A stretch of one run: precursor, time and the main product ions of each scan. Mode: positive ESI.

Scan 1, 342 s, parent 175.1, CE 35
strong (>30%): 158.1 157.1 130.1 116.1 60.0
medium (5-30%): 159.1 140.0 112.2 70.0
weak (<5%): 141.0 131.1 117.1 114.2 113.2

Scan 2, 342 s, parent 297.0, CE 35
strong (>30%): 251.1
weak (<5%): 252.0 123.0

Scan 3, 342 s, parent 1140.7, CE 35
strong (>30%): 1121.7 1082.6 1081.6
medium (5-30%): 1123.6 1122.7 1084.8 1083.7
weak (<5%): 1111.7 1054.7 1053.6 1011.6 1010.7

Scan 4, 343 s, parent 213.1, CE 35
strong (>30%): 196.1
medium (5-30%): 197.1 195.2

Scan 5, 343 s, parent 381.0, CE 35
strong (>30%): 312.1
medium (5-30%): 362.1 314.1 313.1 311.3 232.1 211.0 209.0
weak (<5%): 364.3 363.2 310.2 248.0 210.1

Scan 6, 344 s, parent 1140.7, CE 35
strong (>30%): 1121.7 1082.7 1081.7
medium (5-30%): 1123.7 1122.7 1084.7 1083.7
weak (<5%): 1124.7 1111.7 1054.7 1053.6 1011.7 1010.6 914.6

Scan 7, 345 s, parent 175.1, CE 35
strong (>30%): 158.1 157.2 116.1 60.1
medium (5-30%): 159.1 141.1 140.1 130.2 112.1 70.1
weak (<5%): 131.1 115.2 114.2 113.2

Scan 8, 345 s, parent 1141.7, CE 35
strong (>30%): 1121.6 1082.7 1081.7
medium (5-30%): 1123.8 1122.7 1084.7 1083.6
weak (<5%): 1124.7 1111.7 1054.7 1053.6 1011.6 1010.7

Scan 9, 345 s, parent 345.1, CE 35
strong (>30%): 213.1
weak (<5%): 327.0 211.0

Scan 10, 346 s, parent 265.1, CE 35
strong (>30%): 133.1

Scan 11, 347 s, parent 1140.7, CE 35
strong (>30%): 1121.6 1082.7 1081.6
medium (5-30%): 1123.7 1122.6 1084.7 1083.7 1010.6
weak (<5%): 1054.4 1053.5 1011.8

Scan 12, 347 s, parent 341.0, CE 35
strong (>30%): 209.0
weak (<5%): 324.2

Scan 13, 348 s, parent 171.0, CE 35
strong (>30%): 155.1 154.0 153.3 89.1
medium (5-30%): 152.1 150.8 135.3 130.2 129.3 109.4 72.1
weak (<5%): 145.1 142.1 128.1 125.1 111.2 107.2 69.2

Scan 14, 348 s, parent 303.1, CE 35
strong (>30%): 286.3
medium (5-30%): 285.6 171.1 156.1
weak (<5%): 284.0

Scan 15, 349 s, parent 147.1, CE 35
strong (>30%): 130.0
weak (<5%): 131.1

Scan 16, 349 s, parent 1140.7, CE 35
strong (>30%): 1121.7 1082.7 1081.6
medium (5-30%): 1123.7 1122.7 1084.8 1083.6
weak (<5%): 1124.6 1111.7 1054.7 1053.8 1011.7 1010.6

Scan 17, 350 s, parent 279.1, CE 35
strong (>30%): 147.1
medium (5-30%): 205.1
weak (<5%): 249.0 181.0

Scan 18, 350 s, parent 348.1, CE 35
strong (>30%): 216.2
medium (5-30%): 331.2 330.2 232.2 215.2
weak (<5%): 329.3 302.2 218.1 202.3 198.0 175.3 139.9

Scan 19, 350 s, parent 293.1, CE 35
strong (>30%): 147.0
medium (5-30%): 130.1

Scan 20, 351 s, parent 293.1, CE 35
strong (>30%): 147.2
weak (<5%): 130.1

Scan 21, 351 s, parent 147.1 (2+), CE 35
strong (>30%): 130.1
medium (5-30%): 131.1
weak (<5%): 101.1

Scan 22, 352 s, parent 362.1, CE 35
strong (>30%): 216.0
medium (5-30%): 198.1 147.2

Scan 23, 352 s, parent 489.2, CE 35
strong (>30%): 147.1

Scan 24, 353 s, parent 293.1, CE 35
strong (>30%): 147.1
weak (<5%): 130.1

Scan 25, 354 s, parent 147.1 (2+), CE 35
strong (>30%): 130.0
medium (5-30%): 131.1

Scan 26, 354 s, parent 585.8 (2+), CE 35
strong (>30%): 292.7
medium (5-30%): 438.5 375.5

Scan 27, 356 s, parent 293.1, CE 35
strong (>30%): 147.1
medium (5-30%): 130.1

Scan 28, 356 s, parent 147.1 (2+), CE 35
strong (>30%): 130.0
medium (5-30%): 131.1

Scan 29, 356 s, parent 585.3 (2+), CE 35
strong (>30%): 436.9 402.3 380.3 285.2
medium (5-30%): 567.3 495.0 488.4 323.1 307.2 292.7

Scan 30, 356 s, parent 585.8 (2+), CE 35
strong (>30%): 490.9 439.0 292.7 186.1
medium (5-30%): 396.4

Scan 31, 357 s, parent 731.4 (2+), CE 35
strong (>30%): 439.3

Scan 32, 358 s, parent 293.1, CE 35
strong (>30%): 147.2
weak (<5%): 130.1

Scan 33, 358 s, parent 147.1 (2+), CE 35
strong (>30%): 130.0
medium (5-30%): 131.1

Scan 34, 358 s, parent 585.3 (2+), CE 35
strong (>30%): 437.2 346.1 276.3
medium (5-30%): 521.1 438.8 438.0 293.5

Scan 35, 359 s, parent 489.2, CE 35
strong (>30%): 147.1
medium (5-30%): 342.0 148.1
weak (<5%): 471.3 255.1

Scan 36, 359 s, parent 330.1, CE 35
strong (>30%): 184.1
medium (5-30%): 286.2
weak (<5%): 313.0

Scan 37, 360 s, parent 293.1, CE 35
strong (>30%): 147.1
medium (5-30%): 130.2

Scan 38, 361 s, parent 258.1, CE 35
strong (>30%): 104.1
medium (5-30%): 105.1

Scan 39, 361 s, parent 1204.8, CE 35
strong (>30%): 1101.5
medium (5-30%): 1083.4 1043.4 665.5
weak (<5%): 1102.5 892.5 834.5 632.4

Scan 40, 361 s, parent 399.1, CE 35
strong (>30%): 298.2 250.1
medium (5-30%): 299.1 251.2
weak (<5%): 264.2

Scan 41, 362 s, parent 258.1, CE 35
strong (>30%): 104.1
medium (5-30%): 105.1

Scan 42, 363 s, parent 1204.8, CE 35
strong (>30%): 1101.4
medium (5-30%): 1043.5 665.2
weak (<5%): 647.2 632.4

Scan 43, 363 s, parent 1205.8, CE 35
strong (>30%): 1102.5 1101.5
medium (5-30%): 1083.5
weak (<5%): 1103.6 1043.5 665.5

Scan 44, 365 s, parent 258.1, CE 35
strong (>30%): 104.1
medium (5-30%): 105.2

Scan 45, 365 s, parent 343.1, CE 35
strong (>30%): 325.0
weak (<5%): 289.1 163.0

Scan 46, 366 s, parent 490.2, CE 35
strong (>30%): 148.1
weak (<5%): 325.2 149.1

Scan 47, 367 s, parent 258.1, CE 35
strong (>30%): 104.1
weak (<5%): 105.2

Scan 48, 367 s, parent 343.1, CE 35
strong (>30%): 325.0
medium (5-30%): 289.0
weak (<5%): 326.0 271.0 180.1 163.1

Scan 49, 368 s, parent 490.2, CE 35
strong (>30%): 148.0
weak (<5%): 310.1 149.3

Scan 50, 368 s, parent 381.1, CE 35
strong (>30%): 311.9
medium (5-30%): 314.0 313.0 290.1
weak (<5%): 219.2

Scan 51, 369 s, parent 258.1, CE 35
strong (>30%): 104.1
medium (5-30%): 105.1

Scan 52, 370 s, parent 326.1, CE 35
strong (>30%): 288.9
medium (5-30%): 307.0 290.0 271.0 258.9 253.1 162.9 145.0
weak (<5%): 272.0 247.1 217.1 127.1

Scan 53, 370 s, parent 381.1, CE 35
strong (>30%): 311.9
medium (5-30%): 314.1 313.1 290.1
weak (<5%): 219.1

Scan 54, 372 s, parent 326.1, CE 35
strong (>30%): 288.9
medium (5-30%): 307.1 290.0 271.1 258.9 253.0 163.0 145.0 127.1
weak (<5%): 272.1 247.2 223.1 217.0

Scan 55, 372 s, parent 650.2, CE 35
strong (>30%): 325.0
medium (5-30%): 486.6 288.9 271.2 253.1
weak (<5%): 326.1 259.0 223.1

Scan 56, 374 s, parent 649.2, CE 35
strong (>30%): 325.1
medium (5-30%): 486.7 289.1 271.1 223.2
weak (<5%): 288.3 259.1 253.1

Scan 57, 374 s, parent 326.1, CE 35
strong (>30%): 288.9
medium (5-30%): 307.1 289.9 271.1 258.9 253.0 163.0 145.1 127.1
weak (<5%): 272.1 247.2 223.1 217.1

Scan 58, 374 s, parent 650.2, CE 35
strong (>30%): 324.9
medium (5-30%): 486.5 288.9 271.1 253.1 223.1
weak (<5%): 326.1 288.3 258.9 240.9 229.1

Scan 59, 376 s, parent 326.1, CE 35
strong (>30%): 288.9
medium (5-30%): 307.0 290.1 271.1 258.9 253.0 162.9 145.1 127.1
weak (<5%): 272.2 247.1 217.1

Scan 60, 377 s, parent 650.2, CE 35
strong (>30%): 325.0
medium (5-30%): 486.8 326.0 288.9 271.1 253.1
weak (<5%): 486.2 223.1

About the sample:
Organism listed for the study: Solanum melongena
MS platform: LTQ-FT (Thermo Fisher Scientific)
Sample: organism: Solanum melongena; cultivar: Senryounigou; tissue: flesh of fruit
Study: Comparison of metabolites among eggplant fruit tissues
